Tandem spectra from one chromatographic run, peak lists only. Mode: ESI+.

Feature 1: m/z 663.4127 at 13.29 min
383.1370 | 51 / 439.2014 | 214 / 440.2089 | 102 / 495.2663 | 1000 / 496.2694 | 392 / 551.3268 | 440 / 552.3334 | 218 / 607.3919 | 260 / 608.3888 | 168 / 609.3953 | 53

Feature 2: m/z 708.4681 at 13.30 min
316.9968 | 66 / 439.2083 | 147 / 495.2708 | 531 / 496.2737 | 174 / 497.2793 | 87 / 551.3295 | 828 / 552.3292 | 256 / 553.3372 | 114 / 607.3926 | 1000 / 608.3963 | 370 / 609.4042 | 55 / 663.4561 | 590 / 664.4584 | 340 / 665.4708 | 60

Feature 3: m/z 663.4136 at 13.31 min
383.1412 | 94 / 439.2015 | 237 / 440.2045 | 61 / 495.2666 | 1000 / 496.2674 | 194 / 497.2713 | 74 / 551.3268 | 520 / 552.3336 | 131 / 553.3337 | 43 / 607.3932 | 222 / 608.3999 | 106

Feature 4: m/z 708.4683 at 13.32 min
439.2077 | 274 / 440.1948 | 113 / 495.2669 | 640 / 496.2709 | 377 / 497.2765 | 85 / 551.3315 | 1000 / 552.3400 | 274 / 553.3333 | 81 / 607.3876 | 780 / 608.4037 | 261 / 609.4066 | 108 / 663.4521 | 498 / 664.4688 | 322 / 665.4512 | 111

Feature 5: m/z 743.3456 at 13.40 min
97.1023 | 108 / 121.1290 | 68 / 141.0518 | 75 / 279.1828 | 76 / 316.9966 | 188 / 329.1761 | 73 / 341.1421 | 84 / 343.0001 | 91 / 379.1769 | 65 / 475.0126 | 78 / 685.4330 | 1000 / 686.4299 | 468 / 687.4372 | 134 / 741.6093 | 97

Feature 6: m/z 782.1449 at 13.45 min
223.0589 | 628 / 225.0594 | 384 / 299.0610 | 569 / 300.0593 | 353 / 301.0608 | 511 / 355.0751 | 602 / 356.0722 | 943 / 357.0703 | 1000 / 358.0684 | 563 / 359.0257 | 330 / 361.0271 | 540 / 371.1025 | 373 / 373.0984 | 372 / 431.0859 | 569

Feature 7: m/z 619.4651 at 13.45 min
266.1722 | 1000 / 351.9489 | 101 / 376.2844 | 128 / 376.3170 | 970 / 377.3211 | 113 / 475.9878 | 98 / 477.9932 | 142 / 494.0136 | 116 / 540.0074 | 298 / 541.0076 | 116 / 559.5201 | 474 / 616.5870 | 363 / 617.3351 | 178 / 617.5121 | 102

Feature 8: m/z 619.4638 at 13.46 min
123.0803 | 144 / 266.1700 | 744 / 376.3166 | 1000 / 377.3150 | 184 / 378.3208 | 112 / 393.9644 | 183 / 455.9990 | 118 / 477.9821 | 120 / 540.0028 | 418 / 558.0257 | 144 / 559.5070 | 200 / 560.5141 | 108 / 616.5863 | 148 / 617.3345 | 152

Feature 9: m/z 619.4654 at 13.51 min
266.1729 | 674 / 267.1703 | 82 / 376.3167 | 1000 / 377.3227 | 194 / 378.3216 | 45 / 455.9838 | 72 / 475.9927 | 41 / 477.9918 | 61 / 540.0071 | 128 / 559.4678 | 45 / 559.5207 | 63 / 616.5863 | 68 / 617.5000 | 75

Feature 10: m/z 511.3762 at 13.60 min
109.0993 | 885 / 133.0641 | 981 / 153.0937 | 895 / 158.0740 | 1000 / 165.0494 | 866 / 197.1128 | 819 / 239.0984 | 895 / 253.0578 | 952 / 282.2744 | 819 / 303.0815 | 895 / 315.1830 | 1000 / 378.3885 | 895 / 423.2405 | 828 / 508.5406 | 857

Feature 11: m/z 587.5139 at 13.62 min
123.0437 | 1000 / 169.0547 | 515 / 169.0959 | 348 / 191.1860 | 395 / 193.0007 | 343 / 198.8657 | 356 / 210.0839 | 451 / 267.1200 | 507 / 295.1129 | 464 / 347.2916 | 343 / 408.2578 | 361 / 430.1892 | 373 / 528.4743 | 429 / 585.4847 | 957

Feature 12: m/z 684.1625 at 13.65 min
167.0546 | 274 / 225.0461 | 264 / 239.0989 | 473 / 285.0118 | 154 / 299.0613 | 229 / 300.0609 | 134 / 341.0168 | 178 / 355.0721 | 414 / 356.0699 | 125 / 359.0289 | 1000 / 360.0356 | 256 / 361.0268 | 153 / 429.0879 | 475 / 495.2698 | 141

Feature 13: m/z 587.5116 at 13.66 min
102.1290 | 581 / 146.0845 | 563 / 193.0837 | 1000 / 219.0735 | 659 / 251.1280 | 545 / 289.2569 | 485 / 311.2912 | 611 / 381.0029 | 533 / 399.2032 | 599 / 423.2389 | 503 / 485.2273 | 575 / 525.2918 | 479 / 529.0336 | 527 / 569.4657 | 533

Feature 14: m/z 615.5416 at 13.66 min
168.1455 | 412 / 181.0637 | 476 / 277.1401 | 356 / 289.9671 | 386 / 295.1517 | 523 / 307.1609 | 528 / 311.3101 | 579 / 376.3208 | 528 / 402.2242 | 373 / 473.2245 | 390 / 543.4114 | 373 / 559.5239 | 1000 / 613.5139 | 360 / 613.9892 | 352

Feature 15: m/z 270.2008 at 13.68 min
98.0637 | 65 / 126.0905 | 57 / 140.1079 | 118 / 167.1180 | 201 / 168.1013 | 315 / 169.0860 | 58 / 179.1188 | 74 / 207.1486 | 187 / 225.1584 | 1000 / 226.1432 | 219

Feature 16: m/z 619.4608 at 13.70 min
181.0854 | 322 / 234.1937 | 205 / 266.1410 | 213 / 266.1787 | 719 / 376.3161 | 1000 / 477.9938 | 362 / 540.0058 | 696 / 559.5159 | 481 / 615.5784 | 266 / 616.5424 | 240 / 616.5821 | 455 / 617.3926 | 234 / 617.4896 | 238 / 617.5959 | 215

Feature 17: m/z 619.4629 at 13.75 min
198.0470 | 234 / 209.0794 | 353 / 266.1711 | 1000 / 376.3256 | 504 / 393.9722 | 549 / 415.9772 | 219 / 478.9905 | 204 / 540.0071 | 368 / 559.5164 | 374 / 560.5048 | 334 / 616.5872 | 736 / 617.4512 | 198 / 617.4850 | 283 / 617.5761 | 430

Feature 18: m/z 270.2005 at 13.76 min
98.0606 | 96 / 126.0917 | 77 / 140.1070 | 142 / 167.1192 | 171 / 168.1014 | 353 / 169.1029 | 102 / 207.1471 | 148 / 225.1595 | 1000 / 226.1462 | 220 / 230.1335 | 53

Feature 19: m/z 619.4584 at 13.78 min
221.0776 | 180 / 266.1732 | 1000 / 267.1733 | 215 / 376.3232 | 517 / 451.3707 | 194 / 457.9819 | 177 / 503.3039 | 224 / 540.0059 | 673 / 558.0318 | 326 / 559.5151 | 728 / 560.5192 | 174 / 616.5807 | 315 / 617.4800 | 270 / 617.5068 | 305

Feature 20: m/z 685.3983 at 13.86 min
151.1187 | 578 / 205.0781 | 758 / 240.0917 | 603 / 293.1713 | 621 / 359.0291 | 621 / 429.0898 | 652 / 472.9509 | 603 / 563.3610 | 596 / 589.4415 | 665 / 592.3107 | 633 / 609.3936 | 690 / 619.5032 | 926 / 682.2762 | 1000 / 683.3030 | 603

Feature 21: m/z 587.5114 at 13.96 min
129.1009 | 607 / 168.1181 | 722 / 171.0969 | 650 / 171.1167 | 978 / 198.0750 | 757 / 219.0086 | 629 / 237.1415 | 686 / 251.1190 | 579 / 271.0874 | 643 / 295.1535 | 585 / 472.2741 | 614 / 485.2779 | 600 / 584.8658 | 707 / 585.4346 | 1000

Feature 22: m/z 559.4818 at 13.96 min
117.0911 | 355 / 123.0386 | 645 / 137.0563 | 459 / 150.1366 | 541 / 189.1084 | 376 / 194.0825 | 389 / 238.1078 | 407 / 239.0158 | 363 / 285.1260 | 502 / 295.1605 | 480 / 309.0729 | 433 / 316.9103 | 472 / 403.2344 | 463 / 557.4717 | 1000

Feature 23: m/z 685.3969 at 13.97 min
176.0697 | 537 / 197.0755 | 599 / 205.1570 | 418 / 209.0765 | 1000 / 273.0595 | 381 / 347.1774 | 480 / 371.1914 | 730 / 406.9451 | 475 / 415.2153 | 426 / 443.2212 | 410 / 615.5613 | 451 / 617.4860 | 480 / 626.3226 | 430 / 683.5308 | 504

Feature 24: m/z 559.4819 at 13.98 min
100.1122 | 453 / 119.0807 | 453 / 123.0456 | 594 / 132.1024 | 479 / 155.1057 | 432 / 177.1204 | 594 / 193.0846 | 443 / 194.0804 | 448 / 218.9285 | 448 / 288.1276 | 526 / 392.2033 | 625 / 503.1906 | 521 / 557.4262 | 771 / 557.5001 | 1000

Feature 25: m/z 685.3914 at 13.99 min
197.1871 | 759 / 213.0320 | 684 / 218.9259 | 759 / 223.0640 | 725 / 251.1285 | 800 / 252.0751 | 800 / 263.1864 | 1000 / 287.1193 | 800 / 304.9493 | 725 / 377.2590 | 692 / 511.2525 | 800 / 559.5162 | 692 / 569.2486 | 842 / 669.5836 | 992

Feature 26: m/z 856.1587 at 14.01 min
147.0716 | 329 / 223.0624 | 312 / 225.0552 | 394 / 240.0948 | 298 / 285.0115 | 352 / 299.0648 | 442 / 355.0721 | 667 / 356.0679 | 601 / 357.0644 | 1000 / 359.0195 | 373 / 361.0266 | 948 / 371.0961 | 334 / 416.0315 | 392 / 429.0959 | 409

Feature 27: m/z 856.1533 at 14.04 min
223.0624 | 496 / 225.0418 | 320 / 299.0644 | 523 / 301.0587 | 379 / 355.0683 | 871 / 356.0677 | 924 / 357.0645 | 1000 / 358.0678 | 376 / 360.0264 | 441 / 361.0245 | 329 / 373.0947 | 277 / 375.0912 | 356 / 431.0824 | 481 / 432.0859 | 277

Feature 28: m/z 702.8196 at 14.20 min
158.9626 | 286 / 226.9505 | 1000 / 294.9378 | 47 / 362.9233 | 119 / 430.9141 | 44

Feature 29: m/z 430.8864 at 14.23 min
107.0884 | 52 / 158.9633 | 1000 / 226.9498 | 475 / 298.1690 | 122 / 299.1651 | 184 / 382.2334 | 49 / 383.2372 | 86 / 384.2370 | 52 / 387.1947 | 91 / 388.1845 | 56 / 428.2906 | 130

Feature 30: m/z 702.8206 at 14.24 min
158.9636 | 187 / 226.9511 | 1000 / 362.9237 | 132 / 430.9128 | 43

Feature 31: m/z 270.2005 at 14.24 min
98.0607 | 65 / 126.0903 | 107 / 140.1066 | 193 / 167.1175 | 224 / 168.1015 | 383 / 179.1160 | 68 / 207.1494 | 209 / 225.1591 | 1000 / 226.1615 | 146

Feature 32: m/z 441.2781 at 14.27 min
107.0853 | 177 / 181.1275 | 245 / 209.1197 | 117 / 210.1477 | 140 / 298.1656 | 278 / 312.1842 | 1000 / 313.1845 | 221 / 378.2388 | 259 / 381.2886 | 133 / 382.2338 | 149 / 396.2486 | 484 / 403.2705 | 124 / 423.2963 | 223 / 424.3062 | 125

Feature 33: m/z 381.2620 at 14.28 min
112.0760 | 138 / 126.0902 | 221 / 178.1234 | 112 / 180.1018 | 192 / 206.1168 | 127 / 225.1589 | 125 / 234.1113 | 717 / 236.1290 | 185 / 263.1395 | 120 / 279.1677 | 278 / 291.1693 | 906 / 292.1707 | 210 / 336.2269 | 1000 / 337.2261 | 237

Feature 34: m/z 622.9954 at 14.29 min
289.9425 | 125 / 290.9242 | 113 / 331.9513 | 191 / 333.9507 | 109 / 351.9561 | 105 / 373.9576 | 127 / 393.9755 | 234 / 413.9772 | 334 / 455.9916 | 170 / 456.9914 | 109 / 475.9865 | 297 / 477.9887 | 483 / 540.0031 | 1000 / 558.0181 | 391

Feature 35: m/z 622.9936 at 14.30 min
245.9357 | 83 / 287.9459 | 94 / 331.9526 | 129 / 351.9575 | 126 / 353.9546 | 95 / 393.9665 | 207 / 413.9747 | 146 / 415.9743 | 165 / 455.9909 | 146 / 475.9955 | 177 / 477.9871 | 431 / 540.0060 | 1000 / 541.0079 | 125 / 558.0134 | 350

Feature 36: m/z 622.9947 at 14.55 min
329.9600 | 71 / 331.9561 | 107 / 351.9615 | 120 / 393.9699 | 226 / 413.9762 | 190 / 415.9682 | 166 / 455.9877 | 171 / 457.9770 | 63 / 475.9921 | 221 / 477.9895 | 397 / 478.9915 | 61 / 540.0058 | 1000 / 541.0047 | 103 / 558.0186 | 366

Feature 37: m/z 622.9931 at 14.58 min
287.9471 | 54 / 289.9398 | 54 / 331.9543 | 120 / 351.9653 | 95 / 373.9707 | 47 / 393.9716 | 221 / 413.9731 | 111 / 415.9713 | 114 / 455.9890 | 210 / 475.9921 | 176 / 477.9874 | 442 / 540.0059 | 1000 / 541.0077 | 122 / 558.0142 | 347

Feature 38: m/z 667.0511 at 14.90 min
408.9211 | 63 / 427.9389 | 61 / 433.8602 | 49 / 477.9929 | 47 / 478.1714 | 48 / 518.0186 | 46 / 539.9993 | 116 / 540.0488 | 66 / 558.0107 | 55 / 617.7635 | 47 / 622.0284 | 1000 / 623.0192 | 124 / 624.0350 | 105 / 645.6783 | 55

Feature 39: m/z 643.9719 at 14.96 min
313.2162 | 578 / 340.9544 | 649 / 341.0812 | 494 / 379.8297 | 513 / 383.8556 | 623 / 425.8113 | 585 / 426.8524 | 513 / 428.7288 | 506 / 458.0194 | 500 / 491.8158 | 513 / 502.2384 | 572 / 545.1018 | 565 / 602.0224 | 825 / 622.0424 | 1000

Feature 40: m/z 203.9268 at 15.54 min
111.9602 | 447 / 115.9627 | 381 / 118.9341 | 481 / 132.9661 | 447 / 160.9064 | 505 / 161.0139 | 519 / 166.9462 | 376 / 167.9157 | 666 / 168.9223 | 1000 / 176.9424 | 414 / 177.9082 | 457 / 179.9075 | 376 / 184.9507 | 633 / 185.9262 | 828

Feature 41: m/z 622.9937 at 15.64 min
269.9380 | 51 / 289.9434 | 63 / 331.9539 | 140 / 351.9594 | 97 / 393.9705 | 214 / 413.9766 | 154 / 415.9715 | 149 / 455.9884 | 163 / 457.9857 | 60 / 475.9922 | 214 / 477.9901 | 360 / 540.0060 | 1000 / 541.0093 | 110 / 558.0168 | 304

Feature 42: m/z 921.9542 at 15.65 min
175.0353 | 599 / 205.0437 | 735 / 310.1655 | 667 / 565.9714 | 530 / 582.8118 | 546 / 604.6470 | 599 / 622.0413 | 674 / 631.8428 | 515 / 703.2244 | 599 / 781.3614 | 583 / 789.9962 | 1000 / 792.5587 | 583 / 817.5930 | 553 / 823.6882 | 614

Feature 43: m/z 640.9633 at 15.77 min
303.9456 | 365 / 367.8672 | 309 / 378.8622 | 348 / 391.9527 | 313 / 431.9246 | 339 / 487.7519 | 451 / 507.7104 | 416 / 513.7953 | 335 / 514.7726 | 343 / 521.1485 | 412 / 569.8524 | 348 / 581.9996 | 571 / 602.0128 | 1000 / 603.0059 | 361

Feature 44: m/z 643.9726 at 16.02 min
255.0290 | 259 / 268.9867 | 281 / 359.9121 | 274 / 449.3788 | 383 / 461.7085 | 420 / 463.7606 | 358 / 466.2427 | 259 / 488.8911 | 303 / 538.0178 | 292 / 602.0286 | 1000 / 605.6999 | 256 / 610.7232 | 241

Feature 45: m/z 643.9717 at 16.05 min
208.9684 | 359 / 286.1418 | 318 / 355.1584 | 332 / 371.9416 | 305 / 446.7824 | 363 / 449.7746 | 336 / 485.9558 | 332 / 538.0061 | 314 / 553.0941 | 305 / 577.6653 | 323 / 586.6846 | 305 / 602.0210 | 1000 / 603.0045 | 323 / 624.0032 | 399

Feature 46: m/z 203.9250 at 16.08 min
128.0498 | 150 / 131.9746 | 140 / 149.9344 | 161 / 150.9381 | 185 / 152.9025 | 173 / 160.1110 | 154 / 166.9344 | 154 / 167.9179 | 1000 / 168.9252 | 319 / 177.9147 | 270 / 185.9052 | 142 / 185.9269 | 852 / 186.9543 | 208 / 187.0471 | 198

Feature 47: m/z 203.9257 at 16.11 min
102.0872 | 266 / 130.9225 | 399 / 133.0991 | 248 / 133.8988 | 227 / 149.9086 | 927 / 150.9230 | 209 / 154.0770 | 209 / 166.9407 | 209 / 167.9194 | 955 / 168.9237 | 439 / 184.9547 | 420 / 185.9271 | 1000 / 186.9322 | 441 / 201.9403 | 394

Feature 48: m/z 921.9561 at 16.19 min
132.9923 | 661 / 152.0724 | 869 / 493.3805 | 561 / 538.4183 | 553 / 571.9887 | 569 / 644.0060 | 1000 / 697.8286 | 654 / 705.9164 | 569 / 729.6863 | 661 / 770.1341 | 623

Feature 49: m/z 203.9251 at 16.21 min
106.9185 | 174 / 128.9535 | 160 / 142.0151 | 155 / 149.9041 | 563 / 166.9023 | 281 / 166.9447 | 457 / 167.9164 | 775 / 168.9335 | 258 / 184.9585 | 270 / 185.9261 | 1000 / 186.0470 | 189 / 186.9335 | 206 / 188.9238 | 148 / 201.9422 | 278

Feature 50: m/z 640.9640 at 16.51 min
248.9702 | 310 / 286.1754 | 314 / 357.0475 | 396 / 427.9040 | 343 / 518.8409 | 282 / 542.7508 | 286 / 547.8878 | 278 / 565.0562 | 404 / 567.1438 | 306 / 582.0283 | 547 / 602.0206 | 1000 / 602.8049 | 473

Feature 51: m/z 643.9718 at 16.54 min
335.8579 | 410 / 359.7386 | 346 / 406.7455 | 351 / 427.9137 | 420 / 436.0459 | 449 / 443.9524 | 351 / 467.7645 | 429 / 473.2791 | 478 / 492.6502 | 390 / 514.6160 | 405 / 519.0192 | 337 / 582.7197 | 390 / 602.0433 | 1000 / 604.0457 | 351

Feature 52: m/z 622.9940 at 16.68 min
289.9426 | 100 / 331.9533 | 127 / 351.9609 | 81 / 393.9691 | 229 / 413.9774 | 154 / 415.9716 | 142 / 455.9845 | 199 / 457.9843 | 60 / 475.9930 | 259 / 477.9893 | 371 / 478.9862 | 60 / 540.0059 | 1000 / 541.0087 | 136 / 558.0156 | 332

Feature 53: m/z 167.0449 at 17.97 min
103.0577 | 42 / 115.9991 | 70 / 120.0762 | 61 / 121.0775 | 44 / 124.0891 | 64 / 133.0129 | 618 / 149.0453 | 76 / 151.0231 | 1000 / 152.0296 | 102 / 153.0003 | 64 / 153.0218 | 101

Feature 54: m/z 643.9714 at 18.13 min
140.0775 | 395 / 152.0572 | 1000 / 157.0708 | 415 / 199.1476 | 575 / 220.1557 | 485 / 299.1561 | 505 / 315.1539 | 430 / 369.8753 | 470 / 393.1208 | 485 / 441.1361 | 400 / 491.9489 | 435 / 572.7415 | 415 / 589.7344 | 405 / 597.6779 | 510

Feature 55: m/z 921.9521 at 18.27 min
303.0763 | 1000 / 317.9291 | 768 / 397.1425 | 608 / 457.9755 | 728 / 525.9641 | 816 / 545.9785 | 656 / 570.0005 | 632 / 577.0304 | 632 / 584.8077 | 720 / 612.5038 | 728 / 644.0125 | 872 / 691.7778 | 704 / 782.5520 | 624 / 883.3636 | 704

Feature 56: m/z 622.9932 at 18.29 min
287.9464 | 60 / 289.9431 | 78 / 331.9515 | 119 / 351.9614 | 72 / 393.9709 | 236 / 413.9741 | 146 / 415.9715 | 171 / 455.9875 | 218 / 457.9820 | 77 / 475.9929 | 263 / 477.9883 | 355 / 540.0056 | 1000 / 541.0113 | 144 / 558.0164 | 315

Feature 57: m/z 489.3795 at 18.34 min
125.0842 | 84 / 127.1101 | 76 / 130.9828 | 81 / 164.9301 | 77 / 186.0200 | 91 / 265.1150 | 107 / 273.0742 | 72 / 275.1432 | 70 / 337.0279 | 68 / 442.3478 | 69 / 444.3539 | 1000 / 444.4072 | 75 / 445.3539 | 359 / 446.3543 | 91

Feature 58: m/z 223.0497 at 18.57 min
117.0380 | 474 / 118.0394 | 588 / 120.0752 | 583 / 127.0743 | 406 / 131.0829 | 628 / 152.9861 | 834 / 155.9777 | 526 / 178.1114 | 457 / 179.1151 | 509 / 184.9558 | 463 / 189.0839 | 531 / 207.0318 | 1000 / 207.0952 | 451 / 209.0163 | 640

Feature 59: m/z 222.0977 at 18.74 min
133.9853 | 274 / 207.0320 | 1000 / 208.0350 | 385 / 209.0148 | 410 / 210.0134 | 587

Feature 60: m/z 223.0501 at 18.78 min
108.0454 | 346 / 119.0844 | 276 / 132.0813 | 311 / 143.0305 | 269 / 149.0942 | 350 / 152.1044 | 292 / 164.9432 | 339 / 180.1242 | 346 / 191.0026 | 1000 / 191.9960 | 432 / 192.9994 | 311 / 200.9463 | 346 / 207.0912 | 269 / 209.0102 | 911

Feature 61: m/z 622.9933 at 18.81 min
289.9429 | 85 / 331.9525 | 135 / 351.9599 | 87 / 393.9710 | 209 / 395.9696 | 62 / 413.9742 | 112 / 415.9740 | 109 / 455.9879 | 178 / 457.9805 | 67 / 475.9941 | 269 / 477.9896 | 401 / 540.0058 | 1000 / 541.0072 | 112 / 558.0153 | 333

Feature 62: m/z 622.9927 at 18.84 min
289.9437 | 124 / 331.9527 | 160 / 349.9671 | 79 / 351.9591 | 91 / 393.9686 | 222 / 413.9761 | 188 / 415.9741 | 186 / 455.9879 | 174 / 475.9933 | 299 / 477.9894 | 454 / 540.0063 | 1000 / 541.0120 | 127 / 558.0158 | 348 / 559.0173 | 75

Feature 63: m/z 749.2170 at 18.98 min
130.0590 | 372 / 185.9771 | 414 / 195.1407 | 363 / 221.1559 | 363 / 279.1391 | 372 / 295.2695 | 491 / 335.1742 | 367 / 350.1298 | 526 / 465.3004 | 376 / 567.1875 | 385 / 570.2836 | 444 / 659.2833 | 1000 / 704.2623 | 526 / 744.4787 | 461

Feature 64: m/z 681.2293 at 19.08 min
140.0728 | 206 / 173.0856 | 151 / 174.0844 | 258 / 177.0873 | 241 / 181.0801 | 155 / 231.1273 | 170 / 270.9554 | 160 / 311.2162 | 160 / 331.1100 | 166 / 547.2896 | 213 / 589.2667 | 243 / 591.2750 | 1000 / 592.2805 | 256 / 635.2614 | 281

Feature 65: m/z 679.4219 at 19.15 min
120.0893 | 800 / 181.1237 | 716 / 189.1049 | 684 / 194.1136 | 607 / 211.0954 | 626 / 228.2320 | 626 / 233.0800 | 658 / 272.9081 | 619 / 273.1608 | 652 / 320.2319 | 742 / 363.1172 | 607 / 391.1992 | 639 / 591.2656 | 716 / 677.4402 | 1000

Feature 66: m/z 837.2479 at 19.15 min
111.0765 | 462 / 124.0865 | 596 / 131.0361 | 473 / 217.1106 | 532 / 265.1057 | 478 / 310.0685 | 484 / 335.2231 | 624 / 471.3258 | 655 / 559.5241 | 543 / 609.1520 | 500 / 672.5535 | 467 / 747.2958 | 1000 / 790.6766 | 774 / 791.3420 | 478

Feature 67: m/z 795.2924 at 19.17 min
119.0175 | 434 / 194.1252 | 449 / 196.9514 | 555 / 271.0821 | 485 / 288.1507 | 465 / 289.0018 | 520 / 317.0960 | 454 / 375.1076 | 449 / 383.2054 | 540 / 429.0895 | 525 / 705.3361 | 753 / 706.3417 | 1000 / 749.3448 | 662 / 774.5608 | 465

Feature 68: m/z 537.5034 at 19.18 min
153.0146 | 68 / 161.0953 | 73 / 169.0489 | 79 / 195.0951 | 95 / 281.3015 | 104 / 282.2794 | 1000 / 283.0230 | 71 / 283.2780 | 183 / 299.0593 | 219 / 299.3035 | 273 / 310.3149 | 131 / 311.3105 | 70 / 333.1718 | 69 / 425.2251 | 68

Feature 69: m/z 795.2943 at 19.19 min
99.0442 | 1000 / 100.0466 | 854 / 129.1293 | 709 / 173.0777 | 994 / 209.1305 | 735 / 223.0690 | 848 / 256.1002 | 775 / 303.1177 | 676 / 308.9973 | 669 / 351.1680 | 762 / 659.3278 | 722 / 705.3528 | 835 / 792.1744 | 722 / 793.3278 | 762

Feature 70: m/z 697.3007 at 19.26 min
132.9850 | 679 / 209.0794 | 643 / 251.1397 | 679 / 271.1119 | 692 / 308.9560 | 623 / 319.2253 | 630 / 321.2299 | 657 / 373.2264 | 615 / 654.5058 | 706 / 659.3716 | 630 / 666.6517 | 685 / 674.5396 | 713 / 695.4201 | 1000 / 695.5504 | 664

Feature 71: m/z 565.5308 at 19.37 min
245.0863 | 72 / 281.2908 | 144 / 282.2786 | 1000 / 283.2771 | 125 / 299.3044 | 72 / 300.3073 | 121 / 309.3259 | 84 / 310.3061 | 664 / 311.3121 | 314 / 322.3171 | 69 / 327.3300 | 203 / 328.3358 | 117 / 521.2615 | 69 / 545.3326 | 70

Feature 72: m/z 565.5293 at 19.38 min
265.1161 | 101 / 269.1304 | 66 / 281.1350 | 67 / 282.2787 | 1000 / 283.2739 | 134 / 299.3054 | 150 / 300.3156 | 92 / 309.3272 | 274 / 310.3127 | 661 / 311.3157 | 247 / 327.3352 | 150 / 328.3458 | 104 / 399.3187 | 67 / 563.3151 | 67

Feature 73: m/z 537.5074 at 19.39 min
137.1411 | 43 / 139.0717 | 43 / 161.0202 | 47 / 252.9507 | 43 / 254.2442 | 50 / 281.2954 | 241 / 282.2788 | 1000 / 283.0269 | 52 / 283.2808 | 257 / 299.3078 | 170 / 300.0569 | 45 / 326.0568 | 44 / 463.2785 | 49 / 534.4385 | 60

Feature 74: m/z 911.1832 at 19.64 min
103.0756 | 96 / 147.1024 | 95 / 209.1301 | 67 / 249.0736 | 79 / 249.1105 | 77 / 267.1157 | 72 / 355.0666 | 96 / 458.9758 | 67 / 554.0064 | 1000 / 555.0094 | 125 / 587.5549 | 65 / 642.0623 | 140 / 909.4075 | 98 / 909.5842 | 77

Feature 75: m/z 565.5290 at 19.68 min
229.0535 | 72 / 281.2966 | 150 / 282.2788 | 890 / 283.2853 | 195 / 299.3065 | 155 / 309.3251 | 155 / 310.3093 | 1000 / 311.3156 | 152 / 327.3365 | 197 / 360.3232 | 40

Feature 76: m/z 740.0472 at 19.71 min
128.0715 | 303 / 170.0910 | 661 / 179.1822 | 300 / 196.0778 | 288 / 202.0818 | 657 / 215.1438 | 339 / 242.1331 | 1000 / 242.2460 | 291 / 305.1674 | 312 / 369.1638 | 297 / 537.2816 | 303 / 554.0060 | 382 / 579.5039 | 321 / 681.2573 | 312

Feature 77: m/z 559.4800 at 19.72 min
95.0908 | 387 / 123.0821 | 412 / 139.0327 | 404 / 181.0836 | 379 / 184.0570 | 348 / 189.0697 | 348 / 208.8866 | 305 / 229.0510 | 373 / 321.1706 | 376 / 325.1529 | 379 / 470.2882 | 408 / 517.2802 | 436 / 557.2880 | 323 / 557.4852 | 1000

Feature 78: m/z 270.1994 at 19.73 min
98.0610 | 246 / 140.1036 | 146 / 141.1037 | 72 / 150.0916 | 128 / 152.1069 | 75 / 167.0729 | 70 / 167.1163 | 318 / 168.1008 | 347 / 179.1217 | 121 / 207.1493 | 188 / 224.1263 | 131 / 225.1583 | 1000 / 226.1419 | 120 / 226.1607 | 163

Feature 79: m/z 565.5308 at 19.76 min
281.2948 | 180 / 282.2785 | 1000 / 283.2824 | 158 / 299.3073 | 172 / 300.3099 | 80 / 309.3258 | 130 / 310.3107 | 961 / 311.3139 | 200 / 327.3374 | 105 / 328.3408 | 66

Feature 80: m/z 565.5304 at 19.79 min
281.2935 | 160 / 282.2787 | 1000 / 283.2818 | 226 / 299.3050 | 140 / 300.3068 | 65 / 309.3245 | 183 / 310.3093 | 958 / 311.3115 | 233 / 327.3328 | 195

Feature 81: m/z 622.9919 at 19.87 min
289.9426 | 98 / 311.9477 | 88 / 331.9500 | 86 / 351.9622 | 117 / 353.9524 | 97 / 393.9701 | 285 / 413.9782 | 128 / 415.9698 | 108 / 455.9928 | 189 / 475.9935 | 293 / 477.9871 | 354 / 540.0046 | 1000 / 541.0142 | 117 / 558.0168 | 328

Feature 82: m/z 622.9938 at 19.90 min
291.9364 | 116 / 329.9556 | 136 / 331.9522 | 158 / 351.9562 | 85 / 393.9708 | 323 / 413.9786 | 118 / 415.9764 | 160 / 455.9838 | 223 / 457.9830 | 95 / 475.9933 | 359 / 477.9880 | 461 / 540.0057 | 1000 / 541.0035 | 92 / 558.0173 | 398

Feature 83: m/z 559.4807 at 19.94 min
121.0632 | 1000 / 131.0097 | 600 / 181.0880 | 571 / 184.1817 | 518 / 191.1776 | 518 / 217.1032 | 689 / 251.0352 | 524 / 277.1082 | 500 / 277.2314 | 506 / 321.2445 | 512 / 343.2218 | 812 / 503.3206 | 500 / 544.4382 | 512 / 557.4471 | 653

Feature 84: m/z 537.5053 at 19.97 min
254.2407 | 72 / 268.2699 | 58 / 281.2937 | 157 / 282.2792 | 1000 / 283.2787 | 355 / 284.2903 | 44 / 299.0565 | 42 / 299.3017 | 159

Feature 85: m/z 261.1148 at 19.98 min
121.0242 | 368 / 121.0720 | 349 / 134.0627 | 421 / 165.0292 | 325 / 167.0758 | 1000 / 168.0780 | 412 / 175.0945 | 397 / 186.0518 | 622 / 188.0900 | 364 / 189.0847 | 388 / 190.1092 | 565 / 205.0816 | 646 / 232.1247 | 321 / 259.1137 | 378

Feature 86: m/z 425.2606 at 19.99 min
164.9981 | 426 / 167.1070 | 460 / 193.0792 | 494 / 228.2309 | 607 / 237.1097 | 890 / 270.1694 | 1000 / 293.1938 | 498 / 298.1595 | 848 / 337.1599 | 439 / 365.1839 | 506 / 382.1652 | 485 / 382.2339 | 705 / 382.2684 | 473 / 423.1404 | 473

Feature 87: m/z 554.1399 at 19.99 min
167.0569 | 107 / 223.0639 | 847 / 225.0411 | 665 / 227.0396 | 126 / 285.0079 | 383 / 286.0060 | 114 / 299.0606 | 794 / 300.0625 | 333 / 303.0226 | 248 / 355.0689 | 1000 / 356.0694 | 317 / 357.0656 | 247 / 359.0276 | 109 / 551.6414 | 147

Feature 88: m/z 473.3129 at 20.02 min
125.0893 | 176 / 164.9974 | 268 / 177.0849 | 205 / 182.1408 | 172 / 193.0851 | 293 / 197.0825 | 486 / 227.1086 | 191 / 271.1471 | 212 / 287.1479 | 212 / 315.1878 | 174 / 381.2566 | 182 / 403.3090 | 214 / 413.1728 | 241 / 471.3358 | 1000

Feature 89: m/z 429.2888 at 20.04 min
121.0607 | 211 / 123.1128 | 237 / 125.0209 | 203 / 157.1754 | 216 / 158.9634 | 436 / 167.1064 | 206 / 182.0856 | 307 / 202.1325 | 235 / 213.1649 | 196 / 298.1656 | 1000 / 319.1833 | 206 / 350.3134 | 240 / 381.2782 | 283 / 427.2989 | 976

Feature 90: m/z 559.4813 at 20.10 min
130.0977 | 354 / 135.0047 | 373 / 148.9389 | 343 / 175.0316 | 535 / 216.9229 | 900 / 218.9112 | 395 / 226.9545 | 1000 / 235.1297 | 491 / 237.1120 | 384 / 251.0259 | 520 / 259.0955 | 358 / 357.0747 | 384 / 363.1590 | 365 / 557.4798 | 387

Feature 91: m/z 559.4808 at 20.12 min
158.9589 | 235 / 159.9720 | 138 / 197.0738 | 266 / 216.9205 | 1000 / 217.0261 | 133 / 218.9208 | 310 / 226.9514 | 768 / 251.0345 | 364 / 251.1346 | 162 / 295.0075 | 143 / 310.1654 | 189 / 415.2103 | 138 / 432.9970 | 128 / 472.8040 | 164

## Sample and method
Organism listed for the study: Colostethus panamansis
MS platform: maXis
Run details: medium: R2A broth; extract: ethyl acetate; setting: ventral skin
Project: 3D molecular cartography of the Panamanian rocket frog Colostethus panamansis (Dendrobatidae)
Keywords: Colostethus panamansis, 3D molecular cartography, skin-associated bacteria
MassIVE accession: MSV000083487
